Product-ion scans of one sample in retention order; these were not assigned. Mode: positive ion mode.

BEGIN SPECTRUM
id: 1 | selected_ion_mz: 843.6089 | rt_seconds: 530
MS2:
> [59.063,4]
> [184.073,8]
> [217.017,13]
> [218.021,3]
> [648.549,5]
> [649.565,20]
> [723.543,5]
> [785.557,2]
> [825.732,2]
> [843.599,100]
END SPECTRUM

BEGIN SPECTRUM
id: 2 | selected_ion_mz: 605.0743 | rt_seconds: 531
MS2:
> [217.017,100]
> [411.046,81]
> [605.075,12]
END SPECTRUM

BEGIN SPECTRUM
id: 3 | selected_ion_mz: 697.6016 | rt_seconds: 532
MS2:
> [59.061,7]
> [293.210,15]
> [294.217,17]
> [311.222,17]
> [369.347,63]
> [370.353,100]
> [582.527,6]
> [582.548,15]
> [680.559,16]
> [680.590,10]
END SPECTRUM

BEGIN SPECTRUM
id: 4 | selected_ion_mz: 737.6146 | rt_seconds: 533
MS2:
> [59.063,12]
> [179.000,5]
> [448.282,5]
> [510.451,4]
> [638.627,6]
> [638.649,6]
> [702.560,21]
> [720.569,17]
> [720.599,16]
> [737.611,100]
END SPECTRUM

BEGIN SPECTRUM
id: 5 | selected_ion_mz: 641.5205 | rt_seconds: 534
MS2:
> [195.036,6]
> [341.305,23]
> [342.300,5]
> [371.053,7]
> [606.549,41]
> [606.585,5]
> [607.564,100]
> [623.625,5]
> [623.652,7]
END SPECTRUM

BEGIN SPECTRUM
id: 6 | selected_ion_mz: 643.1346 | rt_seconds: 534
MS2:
> [267.268,5]
> [341.303,67]
> [342.308,22]
> [607.561,100]
> [608.566,93]
END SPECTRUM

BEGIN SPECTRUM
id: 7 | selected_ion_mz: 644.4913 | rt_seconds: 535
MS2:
> [341.304,13]
> [342.308,23]
> [343.311,16]
> [607.564,7]
> [608.567,14]
> [609.568,100]
END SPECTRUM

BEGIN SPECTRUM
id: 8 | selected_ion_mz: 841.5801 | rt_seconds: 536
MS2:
> [184.073,6]
> [217.017,55]
> [647.555,100]
> [841.581,82]
END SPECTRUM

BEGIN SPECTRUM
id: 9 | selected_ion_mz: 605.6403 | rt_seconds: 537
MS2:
> [217.018,100]
> [265.270,8]
> [279.111,11]
> [411.044,78]
> [412.031,7]
> [412.057,19]
> [454.430,11]
> [570.335,21]
> [603.543,7]
> [605.632,7]
END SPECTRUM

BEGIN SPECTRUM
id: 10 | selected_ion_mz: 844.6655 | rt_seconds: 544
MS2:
> [116.970,5]
> [184.073,95]
> [185.075,8]
> [195.036,100]
> [217.018,6]
> [632.641,6]
> [648.562,5]
> [650.565,13]
> [784.607,9]
> [786.595,56]
END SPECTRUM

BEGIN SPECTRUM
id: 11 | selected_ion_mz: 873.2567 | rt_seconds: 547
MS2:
> [59.063,7]
> [184.073,2]
> [195.036,2]
> [575.498,1]
> [599.498,1]
> [647.558,2]
> [769.508,1]
> [813.534,1]
> [815.688,1]
> [873.262,100]
END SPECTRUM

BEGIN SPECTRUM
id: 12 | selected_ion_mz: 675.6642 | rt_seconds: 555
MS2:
> [360.351,35]
> [640.623,100]
> [658.635,5]
> [675.657,10]
END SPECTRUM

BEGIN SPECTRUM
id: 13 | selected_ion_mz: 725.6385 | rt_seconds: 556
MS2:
> [59.063,17]
> [100.116,1]
> [195.032,2]
> [542.491,3]
> [665.642,4]
> [666.474,1]
> [708.486,5]
> [725.634,100]
END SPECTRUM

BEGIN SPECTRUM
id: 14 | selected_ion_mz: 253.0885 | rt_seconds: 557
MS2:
> [59.063,47]
> [116.968,67]
> [134.979,6]
> [195.037,100]
> [253.091,12]
END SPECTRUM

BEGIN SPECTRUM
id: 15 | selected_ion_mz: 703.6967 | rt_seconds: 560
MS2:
> [184.073,17]
> [341.315,3]
> [343.255,1]
> [369.340,6]
> [635.602,10]
> [640.621,1]
> [685.563,2]
> [701.366,1]
> [701.437,1]
> [703.696,100]
END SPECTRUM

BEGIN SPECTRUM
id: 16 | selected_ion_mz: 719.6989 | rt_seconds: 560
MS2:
> [59.063,23]
> [60.068,5]
> [184.079,3]
> [640.616,4]
> [640.632,11]
> [641.631,8]
> [642.624,2]
> [659.615,3]
> [684.628,3]
> [719.700,100]
END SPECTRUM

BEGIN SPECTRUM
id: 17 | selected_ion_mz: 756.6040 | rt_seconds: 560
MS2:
> [184.074,1]
> [337.241,17]
> [355.252,4]
> [360.359,1]
> [397.292,2]
> [696.582,31]
> [756.600,100]
END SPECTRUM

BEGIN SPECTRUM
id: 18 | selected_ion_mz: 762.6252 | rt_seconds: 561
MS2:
> [184.073,6]
> [463.376,8]
> [465.394,15]
> [491.409,8]
> [573.481,7]
> [601.514,9]
> [680.619,100]
> [702.600,6]
END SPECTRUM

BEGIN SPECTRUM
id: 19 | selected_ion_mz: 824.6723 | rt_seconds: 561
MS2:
> [503.413,4]
> [505.422,7]
> [522.518,5]
> [623.520,3]
> [681.621,13]
> [762.609,4]
> [765.595,4]
> [806.745,6]
> [807.655,6]
> [824.668,100]
END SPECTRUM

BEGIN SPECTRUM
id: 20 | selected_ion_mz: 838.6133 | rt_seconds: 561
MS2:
> [419.243,10]
> [541.421,22]
> [543.435,20]
> [545.455,17]
> [595.474,12]
> [761.503,13]
> [778.582,100]
> [779.609,14]
> [821.667,32]
> [838.614,53]
END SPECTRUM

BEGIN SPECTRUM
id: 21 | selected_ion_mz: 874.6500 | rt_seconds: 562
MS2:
> [217.018,40]
> [680.618,87]
> [874.647,100]
END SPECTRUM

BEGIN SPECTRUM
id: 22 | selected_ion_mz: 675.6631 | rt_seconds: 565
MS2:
> [360.352,19]
> [640.628,100]
> [675.664,7]
END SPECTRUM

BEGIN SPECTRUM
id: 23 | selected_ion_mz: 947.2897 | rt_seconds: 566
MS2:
> [59.063,3]
> [359.317,5]
> [360.316,3]
> [483.393,3]
> [571.316,3]
> [572.330,3]
> [635.501,4]
> [930.643,3]
> [943.673,4]
> [947.282,100]
END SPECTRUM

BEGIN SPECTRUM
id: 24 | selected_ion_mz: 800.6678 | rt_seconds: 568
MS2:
> [184.074,5]
> [264.267,24]
> [502.498,16]
> [545.457,7]
> [599.504,6]
> [782.733,100]
> [800.669,77]
END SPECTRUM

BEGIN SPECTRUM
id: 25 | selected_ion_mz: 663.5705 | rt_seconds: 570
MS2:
> [277.216,17]
> [295.225,29]
> [369.349,100]
> [551.326,4]
> [663.563,64]
END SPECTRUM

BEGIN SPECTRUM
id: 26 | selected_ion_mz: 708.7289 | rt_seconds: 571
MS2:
> [59.063,15]
> [295.231,5]
> [369.349,28]
> [370.345,8]
> [411.363,18]
> [593.535,10]
> [673.564,6]
> [673.614,7]
> [691.617,6]
> [708.731,100]
END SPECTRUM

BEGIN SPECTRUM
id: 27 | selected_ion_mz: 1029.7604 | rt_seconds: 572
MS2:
> [59.062,5]
> [195.036,5]
> [580.523,2]
> [835.587,8]
> [843.672,2]
> [944.685,2]
> [947.682,3]
> [969.688,2]
> [971.712,2]
> [1029.764,100]
END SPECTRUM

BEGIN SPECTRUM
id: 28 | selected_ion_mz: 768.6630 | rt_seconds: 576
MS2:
> [151.075,9]
> [163.151,4]
> [184.074,7]
> [191.108,7]
> [467.399,6]
> [578.509,5]
> [627.525,7]
> [750.729,7]
> [751.632,19]
> [768.662,100]
END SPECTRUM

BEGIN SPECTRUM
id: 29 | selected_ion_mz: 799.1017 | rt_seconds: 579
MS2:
> [217.018,59]
> [411.046,100]
> [605.069,34]
> [799.099,16]
END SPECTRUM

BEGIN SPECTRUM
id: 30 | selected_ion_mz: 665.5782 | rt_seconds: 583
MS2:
> [296.333,23]
> [297.241,33]
> [297.338,16]
> [369.359,100]
> [552.312,16]
> [647.637,17]
> [647.676,44]
> [648.557,51]
> [648.638,30]
> [665.577,61]
END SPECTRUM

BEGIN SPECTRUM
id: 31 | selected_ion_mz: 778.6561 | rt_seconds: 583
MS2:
> [473.327,28]
> [479.411,43]
> [481.424,56]
> [507.436,36]
> [519.436,20]
> [547.470,27]
> [561.487,26]
> [575.500,32]
> [743.614,100]
> [761.631,24]
END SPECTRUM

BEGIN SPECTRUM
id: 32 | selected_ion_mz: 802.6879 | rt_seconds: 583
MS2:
> [184.073,8]
> [264.267,4]
> [502.503,6]
> [520.507,5]
> [522.525,9]
> [545.453,3]
> [547.472,22]
> [601.516,6]
> [784.753,23]
> [802.685,100]
END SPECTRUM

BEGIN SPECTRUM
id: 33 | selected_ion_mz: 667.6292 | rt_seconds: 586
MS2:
> [59.062,71]
> [195.035,8]
> [312.302,10]
> [325.315,10]
> [367.334,17]
> [368.335,15]
> [369.347,88]
> [370.352,100]
> [473.149,13]
> [667.619,62]
END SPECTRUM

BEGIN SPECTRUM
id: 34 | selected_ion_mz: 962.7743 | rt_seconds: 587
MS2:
> [573.478,5]
> [601.516,11]
> [649.514,6]
> [650.528,3]
> [651.528,41]
> [927.791,3]
> [945.739,13]
> [947.678,4]
> [947.707,7]
> [962.771,100]
END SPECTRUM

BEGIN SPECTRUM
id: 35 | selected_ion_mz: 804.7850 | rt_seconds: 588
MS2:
> [505.424,29]
> [507.438,100]
> [522.521,84]
> [533.458,29]
> [540.532,30]
> [545.455,25]
> [573.484,26]
> [587.503,23]
> [601.513,28]
> [786.762,31]
END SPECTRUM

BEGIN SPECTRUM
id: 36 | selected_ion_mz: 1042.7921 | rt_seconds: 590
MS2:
> [695.502,3]
> [697.514,15]
> [847.679,6]
> [848.676,45]
> [989.737,2]
> [1025.744,2]
> [1042.779,100]
END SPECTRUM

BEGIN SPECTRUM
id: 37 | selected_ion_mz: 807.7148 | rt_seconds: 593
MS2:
> [59.063,9]
> [184.073,17]
> [185.076,5]
> [493.424,5]
> [495.438,9]
> [547.469,12]
> [549.468,3]
> [575.512,4]
> [603.520,3]
> [807.715,100]
END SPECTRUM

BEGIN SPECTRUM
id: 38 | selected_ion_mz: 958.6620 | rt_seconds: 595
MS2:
> [624.503,12]
> [625.507,7]
> [636.502,7]
> [637.505,11]
> [638.516,16]
> [639.526,16]
> [873.694,73]
> [900.704,44]
> [941.759,15]
> [958.664,100]
END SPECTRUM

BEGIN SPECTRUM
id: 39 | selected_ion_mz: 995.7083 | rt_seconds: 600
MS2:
> [195.036,18]
> [647.502,15]
> [648.505,31]
> [649.517,58]
> [650.521,100]
> [695.504,4]
> [696.502,9]
> [698.524,7]
> [978.759,22]
> [995.709,5]
END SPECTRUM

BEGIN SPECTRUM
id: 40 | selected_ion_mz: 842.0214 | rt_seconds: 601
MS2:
> [184.074,44]
> [523.471,63]
> [523.492,36]
> [575.504,99]
> [577.522,60]
> [597.490,39]
> [603.532,67]
> [824.687,36]
> [824.782,64]
> [825.698,100]
END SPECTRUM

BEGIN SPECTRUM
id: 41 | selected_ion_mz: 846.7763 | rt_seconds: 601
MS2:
> [547.469,48]
> [548.475,94]
> [549.479,100]
> [550.490,27]
> [551.494,26]
> [573.481,26]
> [575.495,31]
> [600.506,57]
> [601.510,78]
> [829.718,68]
END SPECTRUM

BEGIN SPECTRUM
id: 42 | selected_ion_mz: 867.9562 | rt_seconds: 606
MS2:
> [535.467,100]
> [547.472,46]
> [563.796,47]
> [567.433,47]
> [578.514,55]
> [579.538,46]
> [580.516,85]
> [612.879,75]
> [613.886,89]
> [850.699,51]
END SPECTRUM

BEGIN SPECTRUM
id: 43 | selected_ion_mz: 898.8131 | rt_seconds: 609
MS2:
> [577.508,9]
> [597.484,15]
> [598.489,51]
> [599.494,77]
> [600.504,83]
> [601.508,99]
> [602.520,53]
> [603.523,61]
> [863.734,14]
> [881.744,100]
END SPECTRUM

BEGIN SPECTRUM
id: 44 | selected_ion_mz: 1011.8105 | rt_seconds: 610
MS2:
> [59.063,4]
> [852.702,1]
> [853.712,3]
> [926.723,13]
> [929.736,3]
> [951.715,9]
> [952.710,1]
> [953.752,2]
> [994.833,1]
> [1011.801,100]
END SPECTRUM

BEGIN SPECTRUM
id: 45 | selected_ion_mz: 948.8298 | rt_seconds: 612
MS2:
> [313.252,8]
> [599.499,22]
> [601.516,100]
> [602.519,58]
> [603.523,57]
> [648.500,15]
> [649.514,84]
> [650.517,13]
> [651.530,94]
> [931.766,92]
END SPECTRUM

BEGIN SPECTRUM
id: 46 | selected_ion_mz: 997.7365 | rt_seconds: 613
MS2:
> [195.036,100]
> [339.287,6]
> [649.516,38]
> [650.520,71]
> [651.531,53]
> [652.532,94]
> [697.512,9]
> [698.519,18]
> [937.725,13]
> [980.768,28]
END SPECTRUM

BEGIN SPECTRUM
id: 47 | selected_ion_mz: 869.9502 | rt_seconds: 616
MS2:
> [524.493,25]
> [572.473,45]
> [573.494,50]
> [575.512,23]
> [588.598,27]
> [597.483,45]
> [604.540,29]
> [811.605,100]
> [852.704,70]
> [852.811,24]
END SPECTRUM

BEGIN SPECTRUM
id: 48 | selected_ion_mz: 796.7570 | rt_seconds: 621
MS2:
> [495.441,6]
> [523.471,100]
> [537.485,4]
> [551.503,49]
END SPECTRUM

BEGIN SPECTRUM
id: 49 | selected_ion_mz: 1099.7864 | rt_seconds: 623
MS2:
> [116.969,5]
> [195.036,79]
> [853.732,4]
> [904.744,7]
> [905.738,46]
> [929.751,5]
> [1099.779,100]
END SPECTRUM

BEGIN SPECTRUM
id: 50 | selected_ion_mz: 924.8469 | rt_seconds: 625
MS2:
> [313.255,16]
> [339.289,13]
> [577.516,76]
> [601.517,13]
> [603.532,100]
> [623.500,14]
> [625.516,99]
> [627.533,22]
> [651.532,73]
> [907.769,72]
END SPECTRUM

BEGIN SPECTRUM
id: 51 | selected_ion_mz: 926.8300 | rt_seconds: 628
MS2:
> [578.520,47]
> [579.522,41]
> [601.513,40]
> [603.529,38]
> [604.535,84]
> [605.539,87]
> [626.518,36]
> [627.527,85]
> [629.544,64]
> [909.779,100]
END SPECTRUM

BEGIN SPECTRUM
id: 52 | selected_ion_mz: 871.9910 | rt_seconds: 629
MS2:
> [369.347,36]
> [572.576,48]
> [573.483,26]
> [574.487,25]
> [574.590,56]
> [575.500,100]
> [599.494,27]
> [854.728,25]
> [854.833,28]
> [855.742,26]
END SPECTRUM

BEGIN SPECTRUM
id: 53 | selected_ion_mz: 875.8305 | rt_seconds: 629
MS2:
> [575.499,71]
> [576.502,90]
> [577.514,67]
> [578.517,86]
> [601.515,73]
> [602.518,100]
> [603.534,13]
> [604.534,26]
> [840.748,8]
> [858.757,46]
END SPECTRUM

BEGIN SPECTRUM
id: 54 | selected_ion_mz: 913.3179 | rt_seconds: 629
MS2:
> [607.852,3]
> [608.857,31]
> [609.864,36]
> [610.870,30]
> [611.875,20]
> [612.881,12]
> [613.887,5]
> [894.859,8]
> [895.861,3]
> [913.317,100]
END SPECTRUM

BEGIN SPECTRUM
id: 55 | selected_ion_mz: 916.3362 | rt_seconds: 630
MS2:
> [610.870,12]
> [611.875,84]
> [612.882,79]
> [613.888,39]
> [614.890,5]
> [916.331,100]
END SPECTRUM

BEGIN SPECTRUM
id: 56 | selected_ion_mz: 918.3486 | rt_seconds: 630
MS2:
> [611.887,4]
> [612.882,28]
> [613.887,100]
> [614.895,27]
> [918.344,76]
END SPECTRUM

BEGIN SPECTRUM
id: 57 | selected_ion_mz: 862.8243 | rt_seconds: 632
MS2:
> [561.487,6]
> [563.502,100]
> [565.517,37]
> [575.502,39]
> [577.518,46]
> [589.518,65]
> [591.532,10]
> [603.533,53]
> [845.757,6]
END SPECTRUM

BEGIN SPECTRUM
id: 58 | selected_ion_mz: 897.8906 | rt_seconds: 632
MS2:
> [575.501,34]
> [578.518,34]
> [589.516,100]
> [591.534,78]
> [600.608,85]
> [601.516,100]
> [602.521,25]
> [603.529,50]
> [615.530,37]
> [624.503,32]
END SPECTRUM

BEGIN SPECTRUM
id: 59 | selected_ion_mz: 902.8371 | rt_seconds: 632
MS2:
> [600.505,22]
> [601.513,51]
> [602.520,87]
> [603.525,100]
> [604.536,69]
> [605.539,74]
> [607.554,7]
> [629.541,9]
> [867.766,7]
> [885.777,49]
END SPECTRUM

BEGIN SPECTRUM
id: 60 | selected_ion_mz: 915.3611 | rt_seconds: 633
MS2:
> [59.064,5]
> [609.863,9]
> [610.871,92]
> [611.878,100]
> [612.884,62]
> [613.889,23]
END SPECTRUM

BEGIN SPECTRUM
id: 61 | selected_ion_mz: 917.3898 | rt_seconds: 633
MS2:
> [611.878,13]
> [612.883,100]
> [613.890,71]
> [614.894,8]
END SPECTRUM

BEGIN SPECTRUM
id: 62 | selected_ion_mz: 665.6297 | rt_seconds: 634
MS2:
> [368.338,5]
> [369.352,75]
> [370.355,100]
END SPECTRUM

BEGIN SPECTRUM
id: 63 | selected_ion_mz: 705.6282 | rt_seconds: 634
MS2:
> [59.063,28]
> [161.135,2]
> [184.076,9]
> [201.161,2]
> [243.212,2]
> [247.241,3]
> [259.237,2]
> [369.353,17]
> [384.373,3]
> [705.623,100]
END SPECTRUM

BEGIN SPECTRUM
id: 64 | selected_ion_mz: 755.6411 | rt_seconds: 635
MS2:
> [59.063,22]
> [369.349,6]
> [482.458,1]
> [670.545,1]
> [670.566,2]
> [695.547,1]
> [695.569,3]
> [696.548,2]
> [696.574,13]
> [755.639,100]
END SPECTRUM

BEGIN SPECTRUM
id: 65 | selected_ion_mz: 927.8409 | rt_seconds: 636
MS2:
> [578.521,32]
> [603.533,30]
> [604.536,59]
> [606.549,48]
> [626.519,47]
> [627.532,40]
> [628.535,82]
> [630.552,41]
> [654.552,41]
> [910.789,100]
END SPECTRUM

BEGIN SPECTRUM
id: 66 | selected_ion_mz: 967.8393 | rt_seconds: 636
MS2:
> [59.063,4]
> [604.538,1]
> [626.516,2]
> [628.533,1]
> [668.564,1]
> [670.582,1]
> [882.751,16]
> [885.759,1]
> [950.814,2]
> [967.835,100]
END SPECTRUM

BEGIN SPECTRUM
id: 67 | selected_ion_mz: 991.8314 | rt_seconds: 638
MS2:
> [59.063,3]
> [575.504,4]
> [577.525,4]
> [605.563,4]
> [606.530,2]
> [654.552,3]
> [909.763,36]
> [931.719,23]
> [947.763,5]
> [991.841,100]
END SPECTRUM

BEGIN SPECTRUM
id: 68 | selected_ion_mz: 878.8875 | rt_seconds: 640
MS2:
> [576.504,12]
> [577.514,54]
> [578.518,99]
> [579.521,100]
> [580.534,11]
> [581.537,11]
> [603.532,27]
> [604.534,77]
> [605.537,84]
> [861.775,11]
END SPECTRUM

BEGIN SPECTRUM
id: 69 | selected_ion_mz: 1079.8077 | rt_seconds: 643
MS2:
> [116.968,4]
> [195.035,94]
> [1079.815,100]
END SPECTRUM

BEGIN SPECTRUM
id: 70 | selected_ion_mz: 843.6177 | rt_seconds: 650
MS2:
> [116.969,4]
> [195.036,100]
> [785.582,6]
> [843.611,23]
END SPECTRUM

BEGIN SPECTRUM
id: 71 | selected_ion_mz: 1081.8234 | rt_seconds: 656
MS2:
> [116.968,4]
> [184.073,4]
> [195.035,82]
> [1081.827,100]
END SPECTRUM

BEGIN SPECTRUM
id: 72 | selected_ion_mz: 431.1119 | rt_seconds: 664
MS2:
> [116.968,15]
> [195.036,73]
> [237.083,100]
> [431.112,8]
END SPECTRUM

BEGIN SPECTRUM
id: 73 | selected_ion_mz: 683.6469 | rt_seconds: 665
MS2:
> [59.062,39]
> [195.034,7]
> [237.087,8]
> [370.353,22]
> [383.365,56]
> [384.371,86]
> [429.103,12]
> [579.538,8]
> [666.458,10]
> [683.642,100]
END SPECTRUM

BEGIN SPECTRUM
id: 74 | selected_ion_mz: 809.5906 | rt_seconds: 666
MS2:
> [184.074,6]
> [321.207,5]
> [369.351,24]
> [381.228,6]
> [749.569,63]
> [750.511,5]
> [750.568,8]
> [767.593,4]
> [809.584,100]
END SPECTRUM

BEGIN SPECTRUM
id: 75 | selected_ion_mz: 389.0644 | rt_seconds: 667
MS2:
> [116.968,25]
> [195.036,100]
> [371.053,20]
> [389.061,7]
END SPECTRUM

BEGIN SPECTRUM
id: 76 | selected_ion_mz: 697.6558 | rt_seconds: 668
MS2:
> [59.062,35]
> [229.212,3]
> [243.206,7]
> [369.352,30]
> [370.361,14]
> [372.364,6]
> [399.380,2]
> [582.534,15]
> [582.559,15]
> [697.648,100]
END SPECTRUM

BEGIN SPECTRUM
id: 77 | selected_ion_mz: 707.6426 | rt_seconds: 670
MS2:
> [59.063,100]
> [184.075,16]
> [265.265,10]
> [383.364,6]
> [455.372,10]
> [647.566,59]
> [647.622,4]
> [648.522,8]
> [648.546,12]
> [648.581,48]
END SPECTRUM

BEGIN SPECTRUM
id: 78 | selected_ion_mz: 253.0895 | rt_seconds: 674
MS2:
> [59.063,41]
> [116.968,72]
> [134.978,6]
> [195.035,100]
> [253.089,11]
END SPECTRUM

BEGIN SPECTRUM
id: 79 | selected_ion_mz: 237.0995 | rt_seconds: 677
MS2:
> [88.938,5]
> [116.969,100]
> [134.979,8]
> [195.037,71]
END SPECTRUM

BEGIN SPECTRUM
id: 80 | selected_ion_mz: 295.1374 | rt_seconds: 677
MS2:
> [116.968,53]
> [134.979,6]
> [195.036,93]
> [237.083,100]
> [295.138,5]
END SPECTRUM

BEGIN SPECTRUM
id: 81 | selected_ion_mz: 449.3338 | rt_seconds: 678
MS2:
> [59.063,92]
> [195.033,16]
> [196.040,4]
> [197.041,14]
> [344.984,4]
> [345.014,4]
> [431.097,5]
> [449.337,100]
END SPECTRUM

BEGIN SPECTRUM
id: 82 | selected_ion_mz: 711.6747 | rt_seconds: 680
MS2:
> [59.063,54]
> [369.352,3]
> [370.364,2]
> [711.674,100]
END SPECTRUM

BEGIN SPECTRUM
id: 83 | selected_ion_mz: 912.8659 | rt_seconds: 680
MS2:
> [607.565,2]
> [608.564,11]
> [609.569,24]
> [610.571,31]
> [611.579,18]
> [912.869,100]
END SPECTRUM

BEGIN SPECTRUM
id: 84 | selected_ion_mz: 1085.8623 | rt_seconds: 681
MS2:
> [116.969,3]
> [195.036,75]
> [786.769,9]
> [1069.014,18]
> [1085.859,100]
END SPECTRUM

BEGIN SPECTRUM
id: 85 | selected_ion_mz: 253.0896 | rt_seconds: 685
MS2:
> [59.063,43]
> [116.969,71]
> [134.979,6]
> [195.036,100]
> [253.090,11]
END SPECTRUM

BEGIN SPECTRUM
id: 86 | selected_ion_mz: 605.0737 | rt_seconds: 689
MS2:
> [217.018,100]
> [411.046,96]
> [605.072,12]
END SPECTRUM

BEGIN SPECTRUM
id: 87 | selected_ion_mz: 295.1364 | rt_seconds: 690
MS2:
> [116.968,52]
> [134.979,6]
> [195.036,95]
> [237.083,100]
> [295.136,4]
END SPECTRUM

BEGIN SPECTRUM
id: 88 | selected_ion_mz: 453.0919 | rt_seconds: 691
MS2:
> [217.017,32]
> [259.063,100]
> [453.090,32]
END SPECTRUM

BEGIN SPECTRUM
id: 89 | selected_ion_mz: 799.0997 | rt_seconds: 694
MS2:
> [217.018,53]
> [411.045,100]
> [605.070,33]
> [799.096,17]
END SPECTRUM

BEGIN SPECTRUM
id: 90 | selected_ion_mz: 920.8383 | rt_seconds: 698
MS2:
> [369.350,9]
> [623.573,100]
> [647.572,23]
> [835.653,4]
> [920.839,93]
END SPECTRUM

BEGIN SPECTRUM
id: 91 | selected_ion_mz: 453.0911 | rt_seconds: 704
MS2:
> [217.018,30]
> [259.064,100]
> [453.092,32]
END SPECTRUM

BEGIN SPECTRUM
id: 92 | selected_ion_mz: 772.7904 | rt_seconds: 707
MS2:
> [111.119,3]
> [125.134,3]
> [184.075,10]
> [419.370,4]
> [475.523,44]
> [571.613,4]
> [643.628,4]
> [755.585,4]
> [755.761,74]
> [772.787,100]
END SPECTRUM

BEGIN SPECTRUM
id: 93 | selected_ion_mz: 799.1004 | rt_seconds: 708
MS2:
> [217.018,50]
> [411.045,100]
> [605.073,31]
> [799.098,15]
END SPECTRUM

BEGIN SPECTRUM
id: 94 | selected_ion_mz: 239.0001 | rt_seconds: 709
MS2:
> [59.052,4]
> [105.034,16]
> [116.968,25]
> [117.971,9]
> [163.075,23]
> [180.981,4]
> [195.033,3]
> [196.041,10]
> [197.040,24]
> [239.000,100]
END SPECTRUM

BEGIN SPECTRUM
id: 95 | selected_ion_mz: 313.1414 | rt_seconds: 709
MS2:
> [59.064,7]
> [91.056,82]
> [105.030,13]
> [149.023,100]
> [187.032,9]
> [205.084,24]
> [222.123,4]
> [226.988,14]
> [269.031,15]
> [313.143,40]
END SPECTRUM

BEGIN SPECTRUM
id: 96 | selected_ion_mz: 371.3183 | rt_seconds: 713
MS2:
> [59.063,29]
> [116.968,44]
> [134.979,5]
> [195.036,100]
> [268.262,6]
> [268.949,11]
> [310.997,14]
> [329.006,27]
> [353.041,7]
> [355.067,4]
END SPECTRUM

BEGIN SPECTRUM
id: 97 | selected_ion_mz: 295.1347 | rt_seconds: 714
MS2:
> [116.968,50]
> [134.979,6]
> [195.036,93]
> [237.083,100]
> [295.136,5]
END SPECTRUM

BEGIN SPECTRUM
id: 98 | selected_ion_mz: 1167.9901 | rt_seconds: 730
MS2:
> [429.371,100]
> [445.366,35]
> [503.418,5]
> [1167.989,82]
END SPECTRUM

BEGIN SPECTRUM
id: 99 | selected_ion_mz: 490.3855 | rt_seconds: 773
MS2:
> [100.113,47]
> [195.037,59]
> [196.039,31]
> [237.082,98]
> [238.086,89]
> [295.133,12]
> [296.138,17]
> [432.111,19]
> [455.326,14]
> [490.387,100]
END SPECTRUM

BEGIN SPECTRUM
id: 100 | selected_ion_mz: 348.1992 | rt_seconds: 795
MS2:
> [104.992,14]
> [113.060,100]
> [262.982,62]
> [276.894,34]
> [294.906,18]
> [313.272,47]
> [331.002,15]
> [331.175,19]
> [331.282,26]
> [348.198,80]
END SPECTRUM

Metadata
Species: Homo sapiens
This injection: material: fasted plasma; method: positive mode QTOF; clinical group: healthy control
Project: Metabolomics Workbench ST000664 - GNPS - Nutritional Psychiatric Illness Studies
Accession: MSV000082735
